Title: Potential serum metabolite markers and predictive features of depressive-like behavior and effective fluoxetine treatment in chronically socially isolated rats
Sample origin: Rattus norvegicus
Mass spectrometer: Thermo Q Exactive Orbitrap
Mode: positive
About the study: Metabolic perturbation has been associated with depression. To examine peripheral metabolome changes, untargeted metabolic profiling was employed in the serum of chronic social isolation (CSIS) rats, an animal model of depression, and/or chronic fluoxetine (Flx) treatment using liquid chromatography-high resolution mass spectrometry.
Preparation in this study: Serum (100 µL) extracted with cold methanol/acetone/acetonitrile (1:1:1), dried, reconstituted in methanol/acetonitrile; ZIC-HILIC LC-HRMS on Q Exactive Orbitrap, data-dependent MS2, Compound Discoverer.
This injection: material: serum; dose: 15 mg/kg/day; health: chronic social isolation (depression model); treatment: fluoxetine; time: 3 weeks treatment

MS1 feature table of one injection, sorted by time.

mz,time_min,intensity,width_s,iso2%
716.8773,11.21,1.6e6,39,-
106.0392,11.21,1.6e6,39,-
65.0128,11.21,1.3e6,39,-
784.8643,11.21,1.1e6,36,-
263.0972,11.21,8.9e5,13,-
852.8519,11.21,8.5e5,36,-
82.0262,11.21,5.7e5,36,-
64.0188,11.21,5.3e5,36,-
64.0102,11.21,5.0e5,26,-
78.0946,11.21,4.6e5,33,-
379.9908,11.21,4.5e5,20,-
542.9265,11.21,4.3e5,49,-
338.9642,11.21,3.8e5,49,-
64.0196,11.21,3.6e5,36,-
132.9869,11.21,3.4e5,16,-
85.6486,11.21,2.9e5,13,-
744.3650,11.21,2.1e5,33,-
162.0499,11.21,2.1e5,23,-
291.1657,11.21,1.4e5,39,-
141.7201,11.21,9.8e4,29,-
199.9903,11.26,1.6e6,45,-
90.9736,11.26,1.2e6,33,-
105.0459,11.26,1.1e6,45,-
158.9571,11.26,7.2e5,39,-
294.9313,11.26,5.5e5,16,-
105.0535,11.26,2.5e5,29,-
202.9899,11.26,2.4e5,42,-
826.8618,11.26,2.3e5,23,-
133.0000,11.26,1.8e5,36,-
203.0522,11.26,1.8e5,26,-
105.0318,11.26,1.7e5,26,-
90.9682,11.26,1.6e5,23,-
105.0137,11.26,1.6e5,23,-
676.3780,11.26,1.5e5,29,-
226.9182,11.26,1.5e5,39,-
582.9078,11.26,1.3e5,36,-
165.0325,11.32,1.4e6,13,-
707.9264,11.32,1.3e6,13,-
775.9143,11.32,1.2e6,13,-
792.3697,11.32,1.0e6,16,-
131.0814,11.32,1.0e6,20,-
881.8779,11.32,1.0e6,13,-
94.0619,11.32,9.5e5,13,-
136.0472,11.32,8.9e5,16,-
656.3970,11.32,6.7e5,19,-
826.3638,11.32,6.1e5,13,-
90.9799,11.32,5.6e5,23,-
105.0470,11.32,5.1e5,39,-
773.3825,11.32,3.8e5,10,-
90.9809,11.32,3.5e5,20,-
305.0140,11.32,3.4e5,13,-
314.0194,11.32,3.4e5,19,-
64.0025,11.32,3.1e5,26,-
90.9717,11.32,2.7e5,45,-
724.8816,11.32,2.5e5,20,-
125.0758,11.32,2.3e5,23,-
176.0656,11.32,2.2e5,26,-
758.8712,11.32,1.8e5,26,-
860.8555,11.32,1.8e5,26,-
105.0453,11.37,1.3e6,26,-
241.1542,11.37,1.1e6,16,-
241.9701,11.37,2.6e5,45,-
90.9704,11.37,2.0e5,32,-
105.0341,11.37,2.0e5,32,-
62.9815,11.37,1.2e5,39,-
514.9206,11.37,1.1e5,39,-
177.0743,11.43,1.3e6,10,-
355.0457,11.43,1.0e6,13,-
779.3868,11.43,7.9e5,16,-
146.0186,11.43,4.2e5,39,-
840.8400,11.43,4.1e5,36,-
64.0213,11.43,3.4e5,23,-
64.0019,11.43,2.9e5,29,-
649.8935,11.43,2.4e5,39,-
573.8957,11.43,2.2e5,39,-
785.8683,11.43,2.1e5,36,-
134.0072,11.43,1.8e5,33,-
105.0499,11.43,1.2e5,45,-
390.9568,11.43,8.1e4,42,-
600.8810,11.48,1.5e6,39,-
445.9319,11.48,3.1e5,39,-
610.9131,11.48,2.9e5,49,-
352.8966,11.48,1.8e5,49,-
882.8603,11.48,1.4e5,26,-
569.8949,11.48,8.6e4,23,-
743.8637,11.53,7.0e5,33,-
669.3699,11.53,6.6e5,19,-
873.3317,11.53,5.6e5,36,-
845.8446,11.53,5.1e5,36,-
879.8378,11.53,4.4e5,19,-
746.8879,11.53,2.6e5,29,-
173.9828,11.53,1.1e5,42,-
140.0679,11.59,1.3e6,16,-
226.9465,11.59,1.3e6,19,-
62.9865,11.59,1.2e6,13,-
104.1069,11.59,1.0e6,16,-
811.8501,11.59,8.1e5,26,-
110.0269,11.59,7.7e5,10,-
709.8697,11.59,6.6e5,26,-
703.3634,11.59,6.1e5,36,-
635.3764,11.59,5.8e5,26,-
294.9317,11.59,5.6e5,23,-
532.8940,11.59,3.8e5,39,-
601.3829,11.59,3.6e5,39,-
812.3520,11.59,3.1e5,26,-
85.6488,11.59,3.1e5,23,-
814.8761,11.59,2.1e5,19,-
846.3447,11.59,1.8e5,39,-
556.8586,11.59,1.6e5,49,-
853.8536,11.59,1.5e5,19,-
124.7235,11.59,1.2e5,36,-
153.9906,11.64,1.4e6,10,-
289.9650,11.64,1.2e6,10,-
105.0386,11.64,1.1e6,39,-
641.8823,11.64,5.8e5,36,-
474.9391,11.64,4.8e5,49,-
678.9003,11.64,2.7e5,26,-
146.9802,11.64,2.6e5,23,-
518.3206,11.64,2.0e5,13,-
880.3399,11.64,2.0e5,36,-
93.2029,11.64,1.9e5,23,-
181.0080,11.64,1.3e5,36,-
539.9017,11.64,1.3e5,36,-
273.1669,11.64,1.2e5,19,-
268.9615,11.64,8.9e4,19,-
136.0061,11.64,8.6e4,23,-
121.9742,11.64,7.9e4,36,-
406.9518,11.70,4.8e5,52,-
144.9819,11.70,4.2e5,26,-
730.8912,11.70,1.8e5,23,-
458.9443,11.70,1.0e5,42,-
621.9298,11.75,1.4e6,10,-
241.0165,11.75,1.2e6,13,-
689.9166,11.75,1.1e6,10,-
260.0113,11.75,7.0e5,10,-
130.0621,11.75,4.4e5,16,-
263.0609,11.75,3.6e5,10,-
798.8737,11.75,1.7e5,13,-
488.8715,11.75,1.5e5,49,-
226.9116,11.75,1.2e5,16,-
692.8328,11.75,1.1e5,16,-
284.9094,11.75,1.1e5,23,-
83.0521,11.75,9.5e4,20,-
130.0652,11.75,8.4e4,26,-
242.9249,11.81,7.8e4,26,-
422.8814,11.81,5.8e4,16,-
874.9493,11.86,7.2e5,19,-
885.9406,11.86,6.7e5,13,-
863.9589,11.86,6.2e5,16,-
852.9676,11.86,5.9e5,13,-
897.4316,11.86,2.5e5,13,-
420.8840,11.86,1.9e5,49,-
241.0289,11.86,1.1e5,23,-
83.0528,11.86,8.7e4,26,-
274.0590,11.91,6.5e5,10,-
171.0754,11.91,5.5e5,16,-
83.0634,11.91,5.5e5,13,-
235.0661,11.91,4.1e5,16,-
227.1387,11.91,1.6e5,19,-
148.9351,11.91,8.7e4,26,-
202.1070,11.91,7.3e4,29,-
255.9773,11.97,1.1e6,13,-
151.0474,11.97,1.1e6,10,-
186.1056,11.97,3.9e5,13,-
191.1023,11.97,3.8e5,13,-
213.0842,11.97,3.7e5,10,-
323.9648,11.97,1.8e5,13,-
148.0732,12.02,1.5e6,13,-
149.0803,12.02,1.1e6,13,-
117.0656,12.02,1.0e6,10,-
102.0548,12.02,8.2e5,16,-
192.0370,12.02,6.2e5,13,-
130.0538,12.02,3.6e5,10,-
131.0466,12.02,3.5e5,13,-
187.9904,12.02,3.2e5,13,-
80.0494,12.02,1.7e5,20,-
268.9822,12.02,1.7e5,10,-
125.0708,12.02,1.6e5,13,-
79.0415,12.02,1.0e5,112,-
223.1061,12.02,8.3e4,198,-
178.0706,12.02,7.6e4,16,-
83.0805,12.02,6.9e4,26,-
83.0400,12.02,6.8e4,46,-
60.0809,12.02,6.6e4,135,-
158.0809,12.02,5.9e4,63,-
82.0526,12.02,5.7e4,102,-
113.1071,12.08,9.4e5,23,-
79.0429,12.08,7.3e5,13,-
149.0264,12.08,5.3e5,10,-
77.0425,12.08,4.6e5,13,-
542.3205,12.08,1.2e5,23,-
82.0416,12.08,6.2e4,224,-
285.9877,12.13,3.1e5,10,-
318.0640,12.13,1.9e5,10,-
126.0218,12.13,1.6e5,49,-
345.0746,12.13,1.5e5,13,-
239.0133,12.13,1.1e5,36,-
209.9457,12.13,7.2e4,46,-
192.1015,12.13,3.9e4,33,-
120.0653,12.18,1.4e6,29,-
87.0551,12.18,1.2e6,10,-
74.0600,12.18,9.4e5,59,-
116.0340,12.18,7.8e5,10,-
146.0809,12.18,7.8e5,63,-
277.0375,12.18,7.4e5,10,-
304.0483,12.18,6.8e5,10,-
74.0236,12.18,4.0e5,13,-
166.0860,12.18,3.7e5,208,-
203.1022,12.18,3.6e5,13,-
173.0781,12.18,3.6e5,122,-
218.0008,12.18,2.8e5,13,-
496.3387,12.18,2.8e5,106,-
154.0205,12.18,2.5e5,13,-
518.3209,12.18,2.0e5,23,-
134.0575,12.18,2.0e5,10,-
189.0866,12.18,1.6e5,10,-
520.3389,12.18,1.3e5,106,-
544.3384,12.18,1.3e5,76,-
66.0339,12.18,1.2e5,1133,-
265.1110,12.18,1.1e5,82,-
110.0599,12.18,1.1e5,248,-
546.3516,12.18,1.1e5,16,-
758.5674,12.18,8.6e4,103,-
157.0969,12.18,8.2e4,89,-
140.0704,12.18,8.0e4,106,-
76.0756,12.18,7.6e4,270,-
522.3545,12.18,7.5e4,13,-
782.5666,12.18,6.7e4,96,-
125.0757,12.18,6.0e4,43,-
328.3201,12.18,5.9e4,379,-
219.1334,12.18,5.8e4,17,-
810.5980,12.18,5.8e4,146,-
566.3199,12.18,5.7e4,16,-
299.1821,12.18,5.7e4,60,-
342.3357,12.18,5.3e4,100,-
525.3729,12.18,5.1e4,66,-
173.0918,12.24,1.6e6,13,-
132.0765,12.24,1.6e6,16,4
74.0963,12.24,1.3e6,39,-
150.0758,12.24,1.1e6,13,-
127.0863,12.24,6.8e5,13,-
88.0755,12.24,5.5e5,26,-
234.0819,12.24,5.0e5,10,-
130.1588,12.24,4.8e5,56,-
165.0877,12.24,3.5e5,10,-
107.0467,12.24,2.7e5,10,-
157.0604,12.24,1.7e5,10,-
252.1073,12.24,1.6e5,23,-
138.0547,12.24,1.6e5,23,-
133.0646,12.24,1.4e5,17,-
336.1910,12.24,1.1e5,13,-
176.1027,12.24,1.1e5,16,-
251.0995,12.24,1.1e5,43,-
92.0463,12.24,1.0e5,13,-
274.0893,12.24,8.7e4,13,-
111.0915,12.24,8.0e4,96,-
156.0766,12.24,6.3e4,16,-
81.0422,12.24,5.4e4,66,-
264.1072,12.24,5.1e4,20,-
129.1044,12.24,4.4e4,100,-
366.3354,12.24,4.3e4,50,-
156.0717,12.24,3.2e4,30,-
896.9852,12.30,2.6e5,13,-
244.1287,12.30,1.4e5,10,-
897.4881,12.30,1.1e5,10,-
129.0544,12.30,1.9e4,37,-
139.0551,12.35,5.3e5,13,-
249.1076,12.35,3.1e5,13,-
178.0084,12.35,2.2e5,10,-
234.0967,12.35,1.9e5,26,-
150.0580,12.35,1.7e5,149,-
199.9902,12.35,1.0e5,10,-
183.0189,12.35,8.5e4,10,-
156.0418,12.35,4.8e4,106,-
238.0821,12.35,3.2e4,66,-
121.0646,12.35,2.5e4,23,-
784.5790,12.35,2.5e4,96,-
238.1089,12.41,8.5e4,83,-
167.0893,12.41,3.4e4,132,-
144.0475,12.41,3.1e4,76,-
137.9872,12.41,2.9e4,13,-
362.9253,12.46,3.3e4,13,-
82.9448,12.46,2.0e4,17,-
185.1281,12.46,1.8e4,20,-
144.9819,12.52,9.0e5,50,-
60.0558,12.52,6.0e5,89,-
164.0915,12.52,4.3e5,13,-
124.0887,12.52,1.3e5,53,-
240.1054,12.52,1.1e5,228,-
310.1123,12.52,9.7e4,33,-
331.1104,12.52,8.2e4,37,-
270.9769,12.52,6.7e4,13,-
216.9224,12.52,5.2e4,17,-
99.0551,12.52,4.2e4,363,-
292.1018,12.52,3.3e4,40,-
273.1074,12.52,3.0e4,13,-
127.0499,12.52,3.0e4,146,-
75.0570,12.52,2.1e4,20,-
120.0903,12.52,2.0e4,23,-
151.0306,12.52,1.9e4,27,-
74.0963,12.57,1.5e6,93,-
88.0755,12.57,7.3e5,23,-
141.1132,12.57,5.7e5,53,-
309.1285,12.57,5.2e5,27,-
241.0990,12.57,5.2e5,791,-
402.1253,12.57,3.1e5,20,-
302.2066,12.57,2.1e5,40,-
860.4701,12.57,1.1e5,13,-
273.0815,12.57,7.2e4,13,-
167.0448,12.57,4.8e4,726,-
291.1180,12.57,4.6e4,27,-
143.0813,12.57,4.1e4,159,-
118.0817,12.57,3.0e4,27,-
128.0816,12.57,2.4e4,23,-
170.1172,12.57,2.3e4,20,-
77.0700,12.57,2.1e4,83,-
376.3195,12.57,2.1e4,23,-
129.1020,12.63,7.5e5,17,-
130.0497,12.63,5.1e5,23,-
406.1323,12.63,7.9e4,17,-
267.1712,12.63,4.1e4,90,-
380.2547,12.63,3.7e4,96,-
85.0395,12.63,3.0e4,86,-
195.9931,12.63,2.5e4,83,-
72.0443,12.63,2.5e4,23,-
105.0738,12.63,2.4e4,93,-
113.1071,12.68,5.3e5,17,-
188.0550,12.68,1.7e5,13,-
100.0391,12.68,4.1e4,192,-
165.0099,12.68,3.2e4,235,-
100.0789,12.68,2.3e4,60,-
214.0583,12.74,1.1e6,13,-
61.0398,12.74,1.1e6,149,-
120.0653,12.74,9.9e5,30,-
115.0864,12.74,9.7e5,13,-
177.1000,12.74,8.8e5,10,-
114.0548,12.74,7.3e5,13,-
133.0969,12.74,4.8e5,13,-
160.0733,12.74,4.2e5,20,-
141.0656,12.74,4.2e5,13,-
271.0481,12.74,2.7e5,13,-
153.0632,12.74,2.4e5,13,-
130.0972,12.74,2.3e5,13,-
181.0582,12.74,2.1e5,16,-
177.0866,12.74,1.9e5,17,-
142.0496,12.74,1.5e5,17,-
79.9897,12.74,1.3e5,73,-
138.0547,12.74,8.4e4,76,-
83.0683,12.74,7.6e4,27,-
83.0404,12.74,5.1e4,56,-
236.0401,12.74,4.2e4,13,-
521.3415,12.74,3.9e4,96,-
68.0495,12.74,3.7e4,46,-
242.0751,12.74,3.4e4,106,-
212.0948,12.74,3.0e4,46,-
256.1748,12.74,2.7e4,96,-
238.1184,12.74,2.5e4,46,-
787.5999,12.74,2.1e4,40,-
134.0710,12.74,1.8e4,23,-
220.0663,12.79,1.1e6,16,-
122.0809,12.79,3.3e5,17,-
395.1614,12.79,3.2e5,13,-
83.0537,12.79,9.8e4,23,-
131.0812,12.79,6.7e4,30,-
103.0864,12.79,4.9e4,116,-
139.0863,12.79,4.7e4,113,-
75.0633,12.79,4.2e4,83,-
352.3198,12.79,4.2e4,96,-
238.1149,12.79,4.0e4,103,-
288.1909,12.79,3.8e4,27,-
153.1019,12.79,3.2e4,37,-
77.0911,12.79,3.0e4,195,-
149.0707,12.79,2.8e4,103,-
218.1382,12.79,2.4e4,77,-
83.0745,12.79,2.4e4,56,-
152.9946,12.79,2.2e4,23,-
180.1012,12.79,2.2e4,23,-
288.0739,12.85,3.0e5,30,-
286.1390,12.85,2.7e5,13,-
270.0635,12.85,2.4e5,30,-
191.0658,12.85,5.3e4,20,-
288.0534,12.85,5.3e4,20,-
310.0558,12.85,5.2e4,33,-
216.1225,12.85,3.7e4,169,-
96.0572,12.85,3.0e4,172,-
128.0618,12.85,2.8e4,198,-
520.5071,12.85,2.7e4,63,-
71.0127,12.85,2.4e4,159,-
523.3564,12.85,2.3e4,53,-
141.1132,12.90,4.9e5,40,-
401.1730,12.90,2.1e5,13,-
126.0547,12.90,7.4e4,307,-
126.0660,12.90,6.0e4,515,-
250.0913,12.90,4.9e4,30,-
83.0807,12.90,4.7e4,63,-
835.3871,12.90,3.7e4,33,-
783.5686,12.90,3.0e4,83,-
128.9505,12.90,2.6e4,100,-
261.1076,12.90,2.3e4,27,-
144.9819,12.96,8.4e5,23,53
